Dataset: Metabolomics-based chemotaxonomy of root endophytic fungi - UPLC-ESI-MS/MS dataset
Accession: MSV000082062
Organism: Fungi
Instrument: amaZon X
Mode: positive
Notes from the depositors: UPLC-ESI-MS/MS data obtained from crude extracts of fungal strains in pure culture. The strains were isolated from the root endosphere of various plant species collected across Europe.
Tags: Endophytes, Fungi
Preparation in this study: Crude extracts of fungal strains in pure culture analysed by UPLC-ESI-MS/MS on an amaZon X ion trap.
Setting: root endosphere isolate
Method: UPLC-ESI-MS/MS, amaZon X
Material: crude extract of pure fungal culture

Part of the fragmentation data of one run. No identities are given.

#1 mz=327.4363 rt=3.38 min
133.051 / 100%
236.050 / 94%
177.099 / 56%
229.130 / 53%
308.097 / 45%
283.177 / 28%
310.111 / 27%
281.058 / 26%
299.983 / 26%
267.044 / 23%
308.900 / 23%
264.901 / 21%
254.032 / 21%
211.080 / 19%

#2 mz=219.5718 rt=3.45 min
149.147 / 100%
174.959 / 95%
201.011 / 81%
207.210 / 78%
173.032 / 68%
197.991 / 65%
204.991 / 57%

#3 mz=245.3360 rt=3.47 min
197.115 / 100%
120.137 / 86%
227.049 / 82%
225.145 / 49%
226.071 / 48%
172.997 / 43%
132.093 / 42%
215.104 / 41%
217.179 / 40%
221.893 / 34%
232.803 / 33%
161.135 / 33%
203.202 / 30%
142.179 / 30%

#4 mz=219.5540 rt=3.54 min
201.037 / 100%
206.211 / 72%
159.140 / 72%
161.153 / 50%
210.116 / 45%
208.940 / 44%
212.930 / 35%
189.969 / 31%

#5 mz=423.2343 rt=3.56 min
404.970 / 100%
405.314 / 80%
405.886 / 78%
362.143 / 75%
416.230 / 71%
414.077 / 60%
413.137 / 58%
393.077 / 56%
359.196 / 54%
411.147 / 53%
407.078 / 50%
399.008 / 46%
420.823 / 45%
412.145 / 44%

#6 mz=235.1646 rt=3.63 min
191.076 / 100%
217.063 / 73%
218.970 / 69%
207.037 / 60%
205.037 / 56%
189.075 / 56%
215.102 / 55%
159.120 / 53%
189.834 / 52%
147.132 / 38%
175.102 / 32%
151.039 / 28%
184.998 / 26%
131.169 / 23%

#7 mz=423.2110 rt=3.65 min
405.026 / 100%
321.083 / 98%
387.038 / 90%
364.010 / 82%
391.123 / 72%
365.054 / 71%
406.249 / 67%
361.037 / 64%
385.955 / 63%
404.136 / 58%
398.812 / 56%
380.190 / 56%
403.403 / 54%
379.144 / 52%

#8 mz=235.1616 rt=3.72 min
217.064 / 100%
189.090 / 73%
219.103 / 61%
185.118 / 47%
176.051 / 43%
189.986 / 43%
159.079 / 34%
207.002 / 33%
175.061 / 33%
193.126 / 32%
191.071 / 30%
205.042 / 30%
220.081 / 28%
173.070 / 27%

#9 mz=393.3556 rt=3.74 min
149.031 / 100%
268.148 / 94%
374.081 / 85%
373.189 / 64%
342.366 / 55%
279.051 / 55%
375.092 / 53%
269.135 / 48%
321.070 / 47%
167.008 / 46%
357.148 / 46%
349.150 / 43%
354.359 / 40%
336.236 / 40%

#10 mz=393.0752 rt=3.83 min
149.031 / 100%
268.143 / 92%
279.141 / 53%
357.018 / 49%
374.093 / 40%
355.101 / 39%
269.145 / 39%
335.245 / 37%
376.362 / 36%
360.964 / 35%
375.059 / 30%
352.133 / 29%
365.063 / 28%
278.834 / 27%

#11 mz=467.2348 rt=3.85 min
423.171 / 100%
448.170 / 51%
334.116 / 46%
447.164 / 40%
451.117 / 40%
460.055 / 36%
431.974 / 35%
449.205 / 30%
332.113 / 27%
437.286 / 25%
421.893 / 24%
429.856 / 23%
435.216 / 23%
386.155 / 23%

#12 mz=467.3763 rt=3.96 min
334.213 / 100%
451.244 / 95%
449.166 / 89%
436.093 / 85%
452.088 / 78%
429.882 / 73%
450.070 / 73%
449.743 / 68%
332.088 / 66%
450.526 / 62%
454.928 / 61%
448.826 / 61%
338.145 / 60%
380.005 / 59%

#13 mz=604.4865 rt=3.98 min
489.202 / 100%
490.208 / 20%
360.141 / 17%
326.129 / 16%
461.193 / 16%
441.251 / 9%
227.070 / 9%
229.131 / 8%
233.087 / 6%
261.055 / 5%
536.587 / 5%
591.054 / 5%
444.168 / 5%
586.063 / 4%

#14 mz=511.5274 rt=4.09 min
467.250 / 100%
494.769 / 88%
312.207 / 83%
474.202 / 48%
476.121 / 40%
493.459 / 40%
483.584 / 40%
492.981 / 37%
423.199 / 31%
473.995 / 29%
481.212 / 29%
462.937 / 27%
474.940 / 26%
417.960 / 25%

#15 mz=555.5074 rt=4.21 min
511.245 / 100%
537.174 / 53%
449.103 / 34%
525.084 / 28%
491.155 / 22%
543.272 / 22%
493.167 / 20%
226.991 / 20%
534.147 / 19%
463.055 / 19%
469.303 / 18%
517.898 / 18%
539.244 / 18%
486.553 / 18%

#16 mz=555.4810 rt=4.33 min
545.407 / 100%
519.887 / 98%
491.265 / 78%
518.901 / 77%
501.337 / 64%
535.865 / 62%
539.173 / 58%
491.024 / 56%
517.874 / 56%
541.553 / 55%
511.289 / 53%
245.108 / 52%
493.172 / 51%
541.900 / 50%

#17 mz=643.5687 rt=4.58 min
599.210 / 100%
607.908 / 85%
643.559 / 45%
625.273 / 39%
606.789 / 38%
472.177 / 38%
616.210 / 36%
605.873 / 35%
588.804 / 34%
610.241 / 30%
611.736 / 30%
593.991 / 30%
581.161 / 29%
584.023 / 29%

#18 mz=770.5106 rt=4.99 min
753.340 / 100%
754.362 / 21%
461.053 / 12%
460.055 / 10%
621.994 / 10%
751.891 / 10%
350.011 / 8%
733.143 / 7%
679.170 / 6%
759.279 / 6%
488.946 / 6%
722.869 / 6%
715.339 / 5%
706.967 / 5%

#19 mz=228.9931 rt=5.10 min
209.113 / 100%
183.053 / 53%
208.878 / 29%
186.907 / 29%
155.071 / 29%
204.934 / 25%
219.094 / 22%
184.979 / 20%
181.087 / 18%
210.015 / 16%
157.177 / 16%
186.014 / 16%
211.030 / 13%
218.230 / 12%

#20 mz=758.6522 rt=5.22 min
588.212 / 100%
344.162 / 40%
589.179 / 27%
345.173 / 6%

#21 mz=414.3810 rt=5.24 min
395.210 / 100%
397.050 / 83%
396.152 / 71%
406.106 / 67%
396.416 / 59%
335.014 / 51%
369.007 / 49%
412.239 / 48%
372.177 / 44%
374.669 / 43%
316.094 / 41%
379.142 / 39%
399.874 / 39%
388.374 / 35%

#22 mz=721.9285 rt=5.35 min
704.399 / 100%
720.384 / 78%
574.328 / 59%
705.383 / 47%
576.328 / 47%
575.318 / 33%
412.280 / 29%
577.356 / 19%
414.335 / 17%
413.322 / 11%
396.329 / 8%
380.226 / 6%
394.358 / 6%
669.181 / 4%

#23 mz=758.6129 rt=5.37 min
588.208 / 100%
344.176 / 42%
589.264 / 16%
740.420 / 13%
738.348 / 10%
718.711 / 10%
625.214 / 9%
739.276 / 9%
751.335 / 7%
694.132 / 7%
715.312 / 7%
696.900 / 7%
741.355 / 6%
694.645 / 6%

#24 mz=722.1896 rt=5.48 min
576.338 / 100%
414.329 / 41%
577.319 / 38%
657.993 / 22%
720.395 / 9%
415.315 / 8%
704.355 / 8%
396.317 / 6%
578.312 / 4%
658.981 / 4%

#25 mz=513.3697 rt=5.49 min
245.072 / 100%
414.157 / 56%
373.106 / 31%
495.086 / 15%
246.073 / 12%
356.067 / 11%
357.172 / 11%
470.088 / 10%
505.210 / 10%
414.657 / 9%
171.133 / 8%
439.709 / 8%
355.132 / 8%
466.070 / 7%

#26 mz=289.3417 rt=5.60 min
253.165 / 100%
187.136 / 55%
271.188 / 11%
254.144 / 10%
128.112 / 8%
169.155 / 6%

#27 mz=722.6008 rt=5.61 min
658.012 / 100%
378.312 / 74%
576.330 / 70%
704.351 / 69%
705.364 / 44%
658.989 / 44%
578.369 / 42%
577.337 / 27%
414.316 / 27%
396.310 / 27%
379.274 / 21%
659.993 / 21%
720.404 / 20%
416.361 / 16%

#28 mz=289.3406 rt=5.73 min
253.166 / 100%
187.176 / 79%
270.148 / 22%
271.153 / 14%
118.100 / 13%
184.104 / 13%
269.136 / 12%
169.110 / 8%
174.087 / 6%
157.140 / 5%
203.104 / 5%
159.092 / 5%
204.147 / 5%
230.054 / 5%

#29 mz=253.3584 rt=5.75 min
233.080 / 100%
236.008 / 74%
235.037 / 67%
191.122 / 28%
139.013 / 23%
193.983 / 19%
207.117 / 18%
217.072 / 18%
169.056 / 17%
209.171 / 17%
175.159 / 16%
223.109 / 16%
228.879 / 15%
153.055 / 15%

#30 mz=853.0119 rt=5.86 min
706.448 / 100%
707.380 / 48%
398.353 / 22%
708.389 / 12%
706.645 / 8%
399.348 / 5%
707.568 / 4%

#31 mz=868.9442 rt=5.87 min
706.386 / 100%
722.387 / 95%
398.325 / 56%
723.366 / 48%
707.415 / 43%
399.324 / 18%
722.609 / 12%
724.331 / 10%
510.179 / 5%
708.456 / 4%

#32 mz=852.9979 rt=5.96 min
706.440 / 100%
707.407 / 46%
398.328 / 23%
708.428 / 9%
399.338 / 7%

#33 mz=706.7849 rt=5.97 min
560.316 / 100%
398.332 / 48%
561.390 / 40%
399.361 / 14%
559.338 / 10%
380.323 / 7%
562.386 / 6%

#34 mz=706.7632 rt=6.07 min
560.359 / 100%
561.343 / 40%
398.343 / 32%
704.397 / 12%
399.328 / 8%
562.426 / 6%

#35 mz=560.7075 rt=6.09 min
398.308 / 100%
399.364 / 29%
380.393 / 26%
543.248 / 12%
514.531 / 12%
540.957 / 12%
499.024 / 11%
483.087 / 11%
542.015 / 11%
552.974 / 10%
541.663 / 10%
449.777 / 9%
366.305 / 9%
521.966 / 8%

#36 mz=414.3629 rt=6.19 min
396.344 / 100%
394.204 / 41%
397.242 / 39%
412.266 / 34%
395.242 / 24%
368.102 / 20%
295.026 / 20%
394.457 / 16%
406.279 / 16%
251.300 / 14%
266.129 / 13%
157.079 / 13%
351.332 / 12%
324.092 / 12%

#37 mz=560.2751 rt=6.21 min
398.279 / 100%
399.391 / 56%
541.402 / 45%
523.157 / 45%
380.295 / 44%
360.113 / 41%
524.180 / 34%
542.597 / 32%
542.211 / 31%
541.027 / 27%
499.096 / 25%
550.703 / 22%
366.212 / 21%
479.016 / 21%

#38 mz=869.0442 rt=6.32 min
850.465 / 100%
836.394 / 89%
851.505 / 53%
837.479 / 36%
838.524 / 17%
722.442 / 16%
852.568 / 16%
723.343 / 11%
850.798 / 6%
822.364 / 5%
823.391 / 5%
691.272 / 4%
688.288 / 4%
397.304 / 4%

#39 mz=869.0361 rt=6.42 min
850.474 / 100%
836.435 / 66%
851.432 / 45%
837.464 / 34%
722.371 / 23%
838.510 / 11%
723.453 / 9%
852.432 / 8%
380.313 / 7%
706.386 / 5%
822.475 / 4%
823.446 / 4%

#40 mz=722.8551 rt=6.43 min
704.371 / 100%
690.364 / 66%
691.345 / 37%
705.330 / 23%
705.515 / 23%
706.305 / 11%
692.383 / 10%
577.380 / 9%
576.351 / 9%
677.407 / 7%
396.264 / 7%
253.269 / 6%
578.394 / 6%
378.421 / 5%

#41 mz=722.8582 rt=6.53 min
704.386 / 100%
690.395 / 67%
705.385 / 38%
691.360 / 30%
576.260 / 14%
706.528 / 9%
379.287 / 6%
692.440 / 6%
676.313 / 5%
396.382 / 5%
415.298 / 5%
204.220 / 5%
380.392 / 4%
634.278 / 4%

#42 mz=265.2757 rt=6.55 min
219.143 / 100%
155.098 / 49%
247.108 / 47%
191.137 / 43%
209.128 / 27%
167.106 / 17%
205.147 / 13%
177.130 / 12%
149.173 / 11%
153.081 / 10%
163.163 / 10%
201.179 / 10%
125.141 / 9%
151.130 / 8%

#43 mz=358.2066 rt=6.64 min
340.155 / 100%
322.249 / 48%
330.201 / 43%
186.083 / 39%
173.111 / 30%
338.117 / 27%
285.268 / 15%
322.398 / 14%
339.238 / 14%
311.031 / 11%
229.132 / 10%
130.138 / 10%
131.096 / 9%
323.238 / 9%

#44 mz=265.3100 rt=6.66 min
219.114 / 100%
155.086 / 76%
247.172 / 50%
191.093 / 49%
246.147 / 36%
153.063 / 26%
205.057 / 23%
167.109 / 22%
209.115 / 19%
109.126 / 19%
188.987 / 15%
125.052 / 15%
163.162 / 13%
193.936 / 13%

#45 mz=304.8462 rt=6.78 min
285.133 / 100%
262.866 / 73%
256.073 / 65%
280.800 / 61%
105.105 / 47%
210.995 / 42%
286.993 / 41%
260.090 / 39%
272.898 / 38%
171.211 / 37%
265.064 / 34%
208.084 / 34%
257.014 / 34%
267.291 / 32%

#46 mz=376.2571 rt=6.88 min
358.161 / 100%
340.178 / 49%
356.341 / 48%
330.178 / 47%
328.195 / 34%
191.147 / 23%
359.192 / 20%
348.188 / 18%
341.169 / 18%
318.217 / 16%
346.165 / 15%
357.332 / 12%
186.075 / 9%
331.201 / 9%

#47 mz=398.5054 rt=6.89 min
368.129 / 100%
390.228 / 31%
381.208 / 30%
369.172 / 19%
379.291 / 14%
382.352 / 14%
335.929 / 12%
383.368 / 11%
236.058 / 11%
363.231 / 11%
253.289 / 10%
372.182 / 9%
157.115 / 8%
381.733 / 7%

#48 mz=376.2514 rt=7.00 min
358.148 / 100%
356.295 / 47%
330.178 / 46%
340.177 / 45%
191.119 / 21%
328.162 / 21%
359.152 / 20%
174.023 / 15%
341.182 / 15%
318.183 / 14%
348.236 / 13%
357.357 / 13%
186.078 / 12%
346.069 / 12%

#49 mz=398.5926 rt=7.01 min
390.236 / 100%
381.179 / 99%
379.225 / 59%
372.178 / 57%
363.184 / 47%
368.156 / 46%
311.282 / 36%
388.223 / 34%
354.241 / 28%
381.739 / 25%
380.316 / 25%
372.713 / 25%
389.235 / 24%
345.170 / 23%

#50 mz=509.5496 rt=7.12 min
491.305 / 100%
421.329 / 60%
492.147 / 48%
474.263 / 35%
490.297 / 25%
473.208 / 22%
472.014 / 21%
492.407 / 19%
460.677 / 16%
463.238 / 16%
470.984 / 16%
463.658 / 16%
472.937 / 15%
493.294 / 14%

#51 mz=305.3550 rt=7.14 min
288.191 / 100%
277.171 / 59%
280.773 / 53%
279.168 / 45%
285.191 / 40%
270.173 / 37%
276.171 / 34%
286.201 / 34%
261.175 / 33%
105.068 / 27%
287.138 / 26%
257.890 / 24%
290.941 / 23%
269.084 / 22%

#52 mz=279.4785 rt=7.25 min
167.010 / 100%
218.982 / 54%
233.256 / 50%
169.086 / 46%
221.090 / 42%
223.079 / 39%
220.038 / 36%
205.152 / 30%
260.121 / 30%
208.113 / 29%
238.902 / 28%
237.094 / 26%
232.968 / 26%
121.141 / 23%

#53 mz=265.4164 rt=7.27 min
246.092 / 100%
187.221 / 99%
205.027 / 86%
247.059 / 81%
219.050 / 60%
203.153 / 57%
139.081 / 51%
205.968 / 48%
245.899 / 45%
217.116 / 45%
229.152 / 40%
201.127 / 39%
199.925 / 38%
135.072 / 38%

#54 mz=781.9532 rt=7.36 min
763.524 / 100%
764.481 / 46%
745.529 / 14%
765.481 / 6%
746.555 / 4%

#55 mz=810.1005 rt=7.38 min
791.494 / 100%
792.543 / 61%
791.651 / 28%
807.658 / 21%
773.480 / 16%
734.310 / 10%
793.556 / 10%
790.340 / 7%
723.768 / 6%
774.451 / 6%
775.213 / 6%
756.401 / 6%
767.912 / 6%
622.180 / 6%

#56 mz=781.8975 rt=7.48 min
763.525 / 100%
761.546 / 66%
764.520 / 43%
762.541 / 34%
779.490 / 33%
745.485 / 11%
765.494 / 11%
746.535 / 6%
551.345 / 6%

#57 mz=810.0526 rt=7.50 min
791.597 / 100%
792.547 / 40%
807.545 / 39%
789.577 / 26%
790.541 / 24%
763.507 / 18%
765.531 / 16%
773.506 / 14%
793.565 / 11%
774.596 / 9%
766.613 / 8%
774.375 / 8%
779.632 / 8%
764.485 / 6%

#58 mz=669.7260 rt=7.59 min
633.501 / 100%
615.431 / 71%
551.360 / 63%
651.441 / 61%
634.440 / 49%
652.425 / 39%
533.411 / 31%
616.455 / 27%
597.388 / 16%
552.359 / 16%
534.462 / 14%
651.076 / 11%
569.458 / 11%
399.351 / 10%

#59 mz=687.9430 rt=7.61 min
651.421 / 100%
633.441 / 91%
669.422 / 87%
634.432 / 63%
551.380 / 56%
615.496 / 31%
533.389 / 22%
652.402 / 22%
634.098 / 17%
616.469 / 16%
650.951 / 14%
551.022 / 14%
300.085 / 13%
598.548 / 12%

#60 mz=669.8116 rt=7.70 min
633.474 / 100%
651.454 / 80%
615.462 / 42%
634.480 / 24%
652.385 / 24%
551.397 / 23%
616.400 / 15%
649.407 / 14%
533.416 / 13%
650.311 / 12%
597.379 / 11%
634.130 / 11%
632.538 / 8%
659.070 / 8%
